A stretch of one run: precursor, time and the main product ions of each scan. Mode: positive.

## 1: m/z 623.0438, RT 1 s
289.9447 7
331.9546 12
351.9608 9
353.9561 5
393.9708 23
413.9774 14
415.9731 13
455.9882 21
457.9846 7
475.9934 23
477.9900 39
540.0069 100
541.0092 11
558.0181 36

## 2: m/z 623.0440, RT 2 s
290.9267 5
331.9529 7
351.9608 7
353.9612 5
393.9728 16
413.9773 11
415.9732 14
455.9882 16
475.9931 15
477.9889 35
540.0062 100
541.0088 14
558.0178 36

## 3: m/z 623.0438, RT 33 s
125.9903 5
331.9525 8
393.9742 11
413.9765 9
414.9681 5
415.9717 10
455.9889 19
457.9856 5
475.9944 15
477.9906 30
478.9890 5
540.0075 100
541.0129 10
558.0179 32

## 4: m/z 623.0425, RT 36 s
269.9367 5
331.9546 7
351.9593 5
393.9693 12
413.9771 12
415.9735 13
455.9902 13
457.9829 7
475.9933 16
477.9905 29
540.0069 78
541.0074 9
558.0163 21
623.0333 100

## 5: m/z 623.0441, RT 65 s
289.9438 8
331.9546 9
351.9585 6
353.9587 5
393.9707 20
413.9798 10
415.9708 12
455.9867 19
457.9816 5
475.9932 18
477.9909 33
540.0060 100
541.0081 14
558.0172 37

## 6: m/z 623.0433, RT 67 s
125.9898 6
289.9387 6
331.9514 8
351.9599 6
393.9711 21
413.9763 9
415.9749 13
455.9887 21
457.9839 6
475.9934 18
477.9879 32
540.0065 100
541.0071 12
558.0166 31

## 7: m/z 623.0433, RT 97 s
290.9251 5
331.9516 8
351.9592 5
393.9726 19
413.9753 10
415.9734 15
455.9879 16
457.9799 6
475.9914 21
477.9904 29
478.9750 6
540.0059 100
541.0076 12
558.0166 37

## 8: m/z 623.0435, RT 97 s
245.9387 4
331.9538 12
351.9624 5
393.9715 10
413.9782 11
415.9746 13
455.9895 20
457.9783 7
475.9948 17
477.9877 35
540.0061 100
541.0120 12
558.0170 33
559.0155 5

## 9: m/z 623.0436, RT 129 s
289.9421 8
290.9260 5
331.9536 9
351.9620 8
393.9706 21
413.9761 13
415.9712 17
455.9879 22
457.9908 5
475.9948 22
477.9898 42
540.0052 100
541.0053 15
558.0190 39

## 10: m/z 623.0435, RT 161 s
289.9397 6
331.9530 8
351.9619 5
393.9677 13
413.9774 8
415.9734 10
455.9876 20
457.9911 5
475.9952 13
477.9929 37
478.9879 6
540.0064 100
541.0090 11
558.0160 33

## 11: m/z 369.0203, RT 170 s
73.0802 3
74.0607 4
181.0158 4
187.0061 39
205.0176 74
211.0341 4
223.0278 100
229.9202 3
241.0380 47
242.0444 4
259.0445 6
317.1442 3

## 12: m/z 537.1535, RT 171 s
187.0085 9
188.0120 3
205.0171 80
206.0210 10
209.0143 2
223.0280 100
224.0323 13
241.0384 87
242.0415 8
259.0489 16
371.0813 30
372.0830 7
389.0908 20
390.0946 6

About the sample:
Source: Homo sapiens
Mass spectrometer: maXis
Preparation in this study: Fecal extracts analysed by C18 reversed-phase UHPLC coupled to a high-resolution Q-Exactive mass spectrometer.
Sample: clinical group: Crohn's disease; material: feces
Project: IBD Severity Part 2 Human Samples
Keywords: Human, IBD, Fecal, Serum
Accession: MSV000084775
